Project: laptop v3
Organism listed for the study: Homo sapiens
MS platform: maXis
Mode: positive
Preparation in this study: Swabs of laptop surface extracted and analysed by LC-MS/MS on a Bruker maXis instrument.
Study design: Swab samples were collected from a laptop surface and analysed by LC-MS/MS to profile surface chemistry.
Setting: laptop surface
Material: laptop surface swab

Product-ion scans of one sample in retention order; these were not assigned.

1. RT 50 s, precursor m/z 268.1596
54.011|357
98.973|365
99.082|372
107.084|420
109.105|388
121.085|357
135.062|396
139.113|365
143.012|428
147.114|404
149.095|357
165.998|444
182.934|365
205.129|420
207.981|412
211.090|380
213.018|428
233.065|444
249.147|999
266.180|365
266.215|380
268.157|745

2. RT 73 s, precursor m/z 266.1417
91.949|484
93.131|465
109.105|593
128.042|465
140.123|712
146.115|534
147.187|534
153.093|435
163.006|425
184.949|652
185.054|544
189.095|554
190.112|504
202.016|514
206.944|415
207.064|484
212.966|415
221.033|494
222.932|584
245.055|534
248.175|544
249.146|999

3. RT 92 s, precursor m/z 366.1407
105.036|308
116.967|335
129.016|288
153.039|436
163.072|315
204.085|322
205.126|288
207.072|328
209.078|382
214.973|328
216.041|308
225.099|469
227.066|288
236.976|288
249.145|328
258.131|463
276.931|295
279.076|315
299.188|322
332.816|315
351.084|282
366.140|999

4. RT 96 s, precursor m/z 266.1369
105.067|261
117.086|298
121.098|358
128.062|380
137.049|298
141.087|395
144.055|373
145.102|268
152.992|336
171.081|358
173.100|410
185.780|313
189.123|358
192.036|395
197.070|440
199.076|328
207.107|403
215.089|358
227.093|306
245.042|298
247.026|268
249.144|999

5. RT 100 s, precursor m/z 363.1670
97.025|505
125.023|505
155.003|593
155.130|483
162.081|615
163.042|538
163.078|549
171.123|483
188.078|999
191.081|626
195.079|549
199.065|944
199.102|702
205.083|516
225.129|494
227.056|582
245.073|582
251.094|571
294.061|527
297.931|571
329.168|527
333.130|549

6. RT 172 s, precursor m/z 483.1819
135.050|385
137.059|457
141.132|366
147.051|353
155.070|385
163.077|562
180.132|346
210.085|346
226.066|425
255.065|346
265.083|568
267.122|699
267.151|653
271.094|509
276.044|340
281.109|431
282.092|477
283.147|999
284.149|457
297.109|412
335.097|353
481.259|823

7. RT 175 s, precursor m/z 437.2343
71.097|38
96.044|35
110.068|37
118.065|37
137.056|32
147.117|38
153.063|37
181.050|54
189.005|33
193.087|33
216.084|31
225.112|33
233.076|40
251.124|65
261.110|36
287.017|33
293.127|33
359.098|33
367.208|34
380.805|33
413.100|35
437.235|999

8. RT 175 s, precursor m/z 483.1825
105.087|112
137.060|162
181.048|122
194.070|162
197.039|164
204.869|114
225.115|152
227.078|148
228.104|118
250.089|238
255.120|181
265.085|134
266.092|158
267.059|114
267.158|140
281.138|146
283.149|327
297.167|164
299.141|158
307.070|128
481.258|674
483.181|999

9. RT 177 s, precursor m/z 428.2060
104.109|127
111.078|110
124.997|202
129.073|116
157.070|118
159.070|131
166.075|110
184.073|999
185.074|159
207.102|129
213.039|116
223.122|112
228.143|116
233.079|114
245.137|172
250.102|110
258.112|110
266.083|116
267.158|235
313.118|127
426.209|129
428.206|230

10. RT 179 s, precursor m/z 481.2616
122.037|77
137.061|229
163.073|63
165.065|63
166.076|44
181.046|72
191.072|52
211.074|45
222.066|90
223.075|53
235.075|51
237.090|97
252.089|43
253.083|61
265.086|109
265.134|83
266.093|67
267.156|100
271.112|69
285.111|53
297.113|73
481.264|999

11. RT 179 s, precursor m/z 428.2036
67.899|74
98.986|131
104.106|236
125.000|193
130.068|69
147.081|85
158.070|101
159.074|73
166.064|142
181.082|99
184.074|999
185.075|117
190.065|81
196.044|78
201.092|93
233.120|93
250.077|78
251.132|73
268.036|69
268.159|91
410.190|72
428.202|210

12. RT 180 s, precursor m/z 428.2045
58.900|86
95.908|88
98.982|154
102.050|83
104.107|151
111.046|86
125.001|428
139.045|85
144.077|97
149.094|82
158.070|99
171.101|110
173.099|120
184.074|999
185.075|124
201.054|90
201.088|122
225.115|91
233.124|83
287.092|93
425.220|99
428.206|173

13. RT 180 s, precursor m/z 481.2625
122.038|83
137.060|422
151.042|131
151.073|82
175.078|99
193.068|80
194.074|132
195.082|72
211.078|87
213.089|83
222.065|141
223.070|92
251.132|87
265.083|214
266.091|116
267.101|71
285.115|102
297.113|121
298.109|110
315.124|90
401.141|118
481.261|999

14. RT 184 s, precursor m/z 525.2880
110.041|42
126.045|39
141.064|53
143.057|50
181.047|185
198.112|51
219.101|106
230.063|39
243.112|39
249.109|67
265.139|83
267.156|141
271.119|41
275.079|49
281.134|70
283.151|48
321.121|43
325.195|40
351.165|42
371.810|39
427.022|43
525.287|999

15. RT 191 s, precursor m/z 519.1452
103.012|137
111.044|125
121.075|125
137.059|125
143.082|125
151.039|158
181.056|407
209.913|137
221.102|146
227.168|125
249.103|125
267.158|358
268.158|244
276.117|195
281.139|135
291.121|163
303.142|135
307.151|130
323.147|193
325.178|125
365.076|251
519.148|999

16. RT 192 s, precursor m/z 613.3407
93.041|80
151.037|135
153.058|110
158.088|85
161.057|111
167.067|75
181.050|313
193.043|76
207.064|122
237.026|76
267.157|206
268.163|145
329.239|80
351.178|140
353.190|90
366.129|81
367.173|227
367.213|107
369.220|150
369.785|75
392.123|77
613.339|999

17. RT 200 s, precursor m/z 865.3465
167.072|21
173.058|34
175.108|24
185.042|20
263.175|22
265.161|19
283.152|22
285.130|568
286.131|93
287.087|17
287.132|22
440.150|76
441.156|68
442.158|21
443.169|21
468.254|20
475.114|20
483.278|19
603.205|999
604.206|306
605.211|118
606.204|18

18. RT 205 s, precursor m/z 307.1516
95.014|116
110.112|121
131.075|145
135.048|116
137.031|121
137.096|124
145.062|116
155.092|134
161.095|116
165.072|119
166.082|153
170.071|116
189.093|177
193.156|174
210.059|150
211.078|185
215.097|148
248.085|153
263.123|142
288.208|121
305.147|142
307.149|999

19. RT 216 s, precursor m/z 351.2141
91.053|69
110.870|74
111.080|69
121.061|76
128.060|113
145.103|78
145.882|72
149.099|68
159.122|82
163.077|78
177.096|110
208.113|68
219.068|72
235.107|111
251.128|75
269.121|71
279.072|68
293.174|83
333.200|132
349.163|72
349.184|124
351.211|999

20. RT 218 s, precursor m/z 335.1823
79.870|110
104.062|106
116.066|106
118.063|118
127.047|100
127.079|102
137.059|249
149.036|118
156.082|97
164.074|114
169.097|147
171.065|126
179.039|114
219.065|104
220.094|118
221.094|106
234.083|102
259.068|110
261.188|114
319.147|160
326.176|102
335.181|999

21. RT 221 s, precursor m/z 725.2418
125.093|124
141.089|121
146.070|125
151.071|169
161.100|99
167.070|124
171.096|166
177.092|135
181.046|121
201.132|220
277.166|124
287.156|132
291.153|123
295.153|125
321.175|99
323.145|101
351.219|134
365.193|132
368.219|99
389.197|106
696.237|121
725.241|999

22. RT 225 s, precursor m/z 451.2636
149.060|95
159.115|88
163.072|146
179.071|139
199.121|102
208.001|88
223.148|91
235.101|95
249.144|247
250.149|119
280.170|89
289.105|110
377.148|89
391.216|86
391.249|88
417.254|99
433.212|164
433.254|127
435.271|307
449.015|94
449.249|279
451.267|999

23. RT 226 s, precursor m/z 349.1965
69.097|84
105.069|109
107.072|109
110.105|94
115.052|89
131.059|106
135.048|92
144.065|89
149.097|85
153.068|99
161.095|92
167.074|97
174.080|92
187.116|99
187.149|95
214.169|92
258.185|90
273.184|107
305.138|99
331.183|126
347.176|119
349.196|999

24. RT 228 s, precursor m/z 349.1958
91.057|218
105.071|230
109.083|230
130.078|218
133.105|218
145.066|390
145.098|222
161.131|288
164.123|210
169.087|234
171.128|234
173.131|251
176.109|210
180.014|222
191.103|333
203.055|214
209.061|243
211.136|218
256.109|218
296.189|238
347.181|308
349.200|999

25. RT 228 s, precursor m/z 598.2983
104.107|28
124.999|139
125.094|30
131.084|25
153.066|31
166.066|37
167.069|31
181.085|31
184.073|999
185.075|80
186.074|28
213.134|32
229.083|25
237.119|29
307.167|34
335.189|31
337.189|28
339.128|30
481.286|27
595.345|35
596.351|52
598.302|48

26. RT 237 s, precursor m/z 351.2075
69.082|398
103.061|447
157.105|382
159.045|422
161.095|422
167.071|422
174.130|487
176.091|495
204.173|398
221.080|455
222.093|382
233.118|398
251.122|414
291.166|414
293.158|382
305.165|625
321.257|447
331.191|422
333.198|642
339.739|471
349.160|999
349.197|674

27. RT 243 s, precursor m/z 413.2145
95.057|134
97.100|215
105.073|121
107.084|113
124.046|113
125.920|115
134.035|111
135.077|117
145.071|232
156.089|184
167.073|289
185.130|117
200.178|115
203.067|169
203.127|230
211.094|127
229.165|125
251.163|192
370.089|130
397.219|127
411.209|115
413.215|999

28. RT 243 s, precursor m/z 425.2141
96.913|192
107.053|148
113.963|148
132.088|137
144.096|154
149.055|140
156.945|143
165.088|214
171.042|156
193.137|143
201.058|173
202.076|151
209.116|137
223.132|137
225.146|151
298.098|140
307.147|159
321.128|145
377.166|140
404.244|214
423.230|464
425.218|999

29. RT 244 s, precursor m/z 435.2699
112.075|97
114.925|85
115.052|75
123.049|85
128.060|81
178.970|90
181.043|77
182.101|89
194.039|74
207.076|114
209.089|74
223.907|78
225.048|82
271.163|77
313.171|99
317.660|82
377.201|88
399.290|93
417.260|96
419.271|77
433.246|128
435.270|999

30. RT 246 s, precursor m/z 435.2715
56.027|63
105.030|57
109.103|52
142.077|55
145.105|52
149.097|57
227.135|54
235.128|52
249.120|60
251.127|63
252.133|63
287.173|63
310.159|56
317.143|52
335.184|72
377.225|68
385.200|55
406.066|63
417.261|77
433.175|52
433.227|82
435.271|999

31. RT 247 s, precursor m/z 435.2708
99.043|46
105.069|70
125.105|56
138.065|77
153.088|49
168.119|57
176.975|71
186.062|52
231.093|75
245.129|48
251.126|128
335.186|57
358.139|47
361.232|48
362.143|47
363.203|47
377.230|77
391.214|116
417.256|65
420.251|46
433.250|207
435.269|999

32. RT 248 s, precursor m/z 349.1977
93.069|67
117.069|61
123.085|67
125.100|74
135.120|67
148.997|66
149.102|63
161.060|65
162.048|61
177.093|62
181.043|70
193.098|63
197.159|62
204.085|67
220.141|73
245.075|66
251.125|112
291.089|61
295.218|70
332.172|60
333.217|77
349.199|999

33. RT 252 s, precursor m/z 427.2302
72.878|69
95.088|70
109.102|78
115.048|71
123.079|127
125.098|83
133.107|71
135.082|75
161.002|77
165.054|82
171.105|104
184.074|75
211.092|195
213.063|74
217.144|141
218.145|69
221.103|74
245.143|92
261.109|151
275.132|74
289.097|69
427.231|999

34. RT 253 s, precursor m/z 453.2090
107.046|65
109.069|69
137.059|62
147.112|61
163.132|65
169.061|87
173.095|65
205.117|69
209.080|102
211.090|68
219.101|65
221.059|67
261.109|225
265.095|66
266.118|63
334.252|80
335.190|89
377.223|66
433.254|177
434.289|77
451.262|380
453.208|999

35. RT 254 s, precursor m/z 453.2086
117.073|122
123.042|200
161.092|182
164.115|122
185.141|136
195.098|120
201.040|131
204.041|116
208.104|127
215.030|178
235.092|122
238.135|118
261.107|256
262.116|189
267.164|134
283.110|120
307.102|118
325.282|142
433.260|182
450.303|131
451.266|592
453.208|999

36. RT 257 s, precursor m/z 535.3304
109.063|251
174.070|220
177.055|235
233.109|197
251.129|312
261.104|223
279.164|197
290.210|324
299.164|270
307.154|229
309.162|270
337.185|258
379.202|296
391.244|220
393.231|239
437.250|465
442.186|197
515.296|293
517.266|318
517.316|302
519.323|296
533.308|999

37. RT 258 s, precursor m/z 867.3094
107.049|277
137.059|225
145.104|208
153.094|243
167.072|399
167.110|214
173.056|240
177.055|286
181.050|999
182.055|280
191.072|248
221.132|211
283.100|222
317.171|254
323.099|254
335.193|199
383.123|208
385.135|211
386.137|240
417.159|231
484.276|237
641.210|370

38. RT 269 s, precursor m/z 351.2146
106.060|88
107.085|105
109.064|88
111.053|101
123.042|86
127.076|107
151.111|123
157.107|148
160.075|86
163.108|92
165.072|121
173.094|121
191.111|100
208.905|92
218.160|101
235.140|98
245.728|109
250.089|109
334.194|109
338.256|90
349.193|131
351.213|999

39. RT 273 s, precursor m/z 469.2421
58.896|130
91.052|142
95.053|115
118.063|109
119.083|115
125.070|103
137.054|109
152.079|105
164.118|124
181.125|117
193.093|107
209.051|107
212.080|126
216.129|109
232.107|115
261.109|111
271.132|105
291.065|119
304.176|111
313.238|105
467.266|346
469.242|999

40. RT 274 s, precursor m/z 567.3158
123.045|85
135.124|82
143.093|85
165.091|94
177.049|106
251.128|219
267.154|115
275.127|86
293.134|128
293.182|91
307.152|124
323.188|106
377.196|91
387.203|104
448.287|89
507.333|98
547.357|127
564.359|178
565.263|133
565.370|999
565.436|156
567.320|107

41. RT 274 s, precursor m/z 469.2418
93.086|80
97.107|105
105.081|83
123.084|118
125.100|99
141.057|75
145.100|79
147.086|75
147.839|86
149.099|79
165.057|86
181.049|76
185.921|75
205.049|79
221.171|86
230.202|74
261.111|93
267.119|115
407.237|79
423.201|82
467.248|140
469.243|999

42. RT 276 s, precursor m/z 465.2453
104.056|189
145.104|155
161.065|143
173.103|160
183.093|137
188.151|137
194.129|177
198.127|152
205.121|143
212.094|152
267.164|149
305.138|246
317.667|146
323.174|143
351.181|172
365.203|146
373.227|143
375.185|203
405.241|169
407.197|172
463.263|401
465.250|999

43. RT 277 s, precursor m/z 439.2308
109.114|187
110.979|141
142.067|144
152.125|139
163.141|136
195.088|263
198.104|153
200.152|141
209.122|144
211.058|255
211.096|144
215.145|153
237.080|133
267.121|195
271.179|164
285.135|161
291.091|181
306.224|141
405.288|136
436.271|323
437.260|181
439.230|999

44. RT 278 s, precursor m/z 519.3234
119.876|102
147.117|154
200.079|97
223.097|106
247.132|120
251.132|117
266.085|189
277.228|102
320.158|108
333.196|108
363.206|101
419.225|102
436.782|111
457.267|109
461.253|132
461.292|129
501.291|139
501.318|148
517.277|297
517.313|346
517.416|106
519.325|999

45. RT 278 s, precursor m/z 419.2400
131.088|69
171.098|84
199.079|68
207.110|80
211.094|84
220.082|65
223.086|67
230.141|71
233.074|97
233.113|174
261.030|69
263.099|63
265.147|71
274.144|66
339.046|69
349.160|65
363.210|79
379.239|69
403.235|65
417.195|67
417.244|120
419.236|999

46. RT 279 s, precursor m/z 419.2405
95.089|157
121.061|86
147.039|90
178.083|84
189.093|86
202.081|79
209.113|76
214.137|89
218.098|77
219.008|90
223.124|79
227.127|123
241.031|86
245.137|105
309.126|82
309.158|113
347.178|95
400.208|81
401.272|90
417.212|129
417.263|98
419.240|999

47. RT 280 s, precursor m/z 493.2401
105.072|165
110.979|134
134.125|127
147.118|125
163.080|127
189.089|127
233.075|127
239.136|125
245.136|171
249.081|158
249.108|825
249.146|160
250.115|165
261.108|131
297.049|129
305.133|414
411.469|140
423.311|131
491.258|138
491.265|209
491.296|360
493.240|999

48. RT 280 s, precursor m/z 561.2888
125.097|555
157.086|461
173.063|654
213.110|444
227.127|824
249.113|473
305.183|456
335.181|391
353.177|479
359.219|491
363.208|461
371.148|391
377.230|385
401.230|432
404.254|438
417.233|444
423.237|520
447.268|900
464.281|421
465.284|473
505.317|421
559.310|999

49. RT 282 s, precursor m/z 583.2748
105.063|144
107.045|171
139.077|159
143.100|147
161.098|149
167.068|191
177.051|157
189.101|152
227.130|162
267.107|164
395.164|291
415.233|152
421.223|199
437.212|234
437.253|166
523.323|152
579.357|244
580.351|273
581.274|174
581.332|455
581.405|157
583.271|999

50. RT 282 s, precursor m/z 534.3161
124.999|999
137.140|389
166.065|649
167.068|372
184.071|649
191.106|502
204.144|356
205.132|457
246.146|367
249.157|423
277.171|378
291.162|660
309.163|367
379.200|429
393.221|610
435.276|610
475.275|513
477.286|367
491.230|418
517.299|401
531.292|457
532.318|446

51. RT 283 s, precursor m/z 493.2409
123.086|69
124.978|77
143.089|75
147.118|80
151.080|66
161.094|85
165.131|68
207.133|71
221.148|103
251.119|92
267.160|74
273.151|90
277.136|106
293.180|70
306.128|101
391.202|68
395.200|71
417.274|71
449.250|73
465.241|95
476.279|79
493.240|999

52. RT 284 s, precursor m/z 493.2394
57.035|109
121.063|172
129.081|111
147.122|107
151.013|109
167.953|105
183.097|107
191.103|105
215.145|105
230.190|109
265.029|111
265.139|105
279.099|115
285.144|113
287.126|121
305.140|140
323.144|105
332.205|107
345.170|105
437.669|117
491.288|135
493.239|999

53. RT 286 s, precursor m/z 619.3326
157.098|343
171.104|318
213.114|512
215.125|446
227.126|999
233.080|359
241.141|400
245.142|363
291.156|318
307.151|355
333.173|326
337.096|491
385.219|442
411.200|310
415.242|380
419.247|326
427.234|338
431.226|347
433.214|281
503.295|306
616.347|417
617.362|722

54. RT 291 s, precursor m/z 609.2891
105.076|280
119.083|434
146.103|299
162.051|271
205.089|280
207.136|308
209.075|443
211.058|355
258.074|266
264.176|285
268.166|341
295.191|406
331.153|392
351.211|388
353.160|271
423.191|378
491.204|331
593.321|364
606.320|275
606.357|318
607.322|509
609.289|999

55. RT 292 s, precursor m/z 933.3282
139.078|153
143.050|155
160.972|160
161.093|168
169.107|163
175.110|193
175.147|196
261.166|206
263.152|153
278.104|158
289.151|221
339.134|229
407.160|183
407.257|206
457.236|175
542.326|155
547.315|173
555.285|188
566.219|163
573.299|155
931.470|158
933.332|999

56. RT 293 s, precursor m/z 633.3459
110.103|238
125.097|436
163.114|246
171.103|745
181.085|249
191.108|221
227.128|999
228.133|426
287.180|215
301.174|294
351.177|223
385.196|215
387.237|289
397.226|243
399.237|332
407.242|327
427.231|312
435.243|223
445.241|350
577.341|215
631.345|390
631.417|238

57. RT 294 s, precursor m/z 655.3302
123.079|171
159.080|174
159.115|201
163.112|224
171.104|216
184.073|201
211.090|179
212.093|189
227.132|206
323.193|216
391.249|176
421.224|224
423.243|196
437.217|328
455.221|273
467.227|428
468.232|191
477.248|209
609.327|273
652.373|239
653.334|368
655.326|999

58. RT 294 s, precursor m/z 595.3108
123.082|135
149.099|156
163.115|121
179.111|119
193.123|152
209.079|197
211.094|145
213.117|112
251.094|185
268.172|121
293.177|114
351.209|169
353.185|112
377.195|209
407.202|176
425.208|111
435.202|266
477.241|130
533.314|126
553.328|121
593.333|354
595.311|999

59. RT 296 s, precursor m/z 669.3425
135.129|159
171.103|139
184.074|153
213.116|130
227.128|224
245.066|187
251.125|168
267.122|369
281.181|128
295.102|132
337.108|136
379.251|143
423.224|172
437.217|185
479.235|147
481.239|407
493.234|141
633.288|155
666.343|130
666.472|132
667.327|827
669.341|999

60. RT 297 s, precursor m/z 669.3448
107.083|116
124.050|130
125.102|114
153.086|153
175.152|116
184.075|151
251.128|210
253.114|246
267.120|140
297.162|165
343.152|122
350.158|116
415.237|136
421.234|136
481.245|205
512.282|116
609.357|151
666.369|138
666.427|201
667.331|999
667.382|488
669.349|863

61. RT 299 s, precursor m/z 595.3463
105.071|121
119.083|104
149.101|101
151.115|144
209.118|212
226.102|96
227.121|117
267.122|131
281.134|107
307.142|139
338.106|126
377.189|99
379.217|124
388.254|147
395.232|102
405.186|97
408.248|126
409.212|99
411.240|99
577.320|156
593.333|329
595.347|999

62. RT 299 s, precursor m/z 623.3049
105.071|64
123.081|89
125.099|89
183.109|97
209.076|138
210.084|90
211.093|74
227.126|140
245.121|63
249.111|93
251.123|58
365.145|60
405.190|59
435.199|223
436.202|82
437.213|237
438.215|96
620.401|82
621.326|74
621.338|69
621.389|136
623.304|999

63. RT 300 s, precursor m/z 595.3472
97.097|142
97.104|127
125.095|165
171.101|354
183.101|158
211.093|498
212.095|165
227.132|242
249.110|118
351.213|145
387.240|155
403.133|119
409.219|999
410.225|330
425.209|175
427.224|118
437.211|495
438.217|142
495.250|122
592.358|129
593.335|327
595.345|792
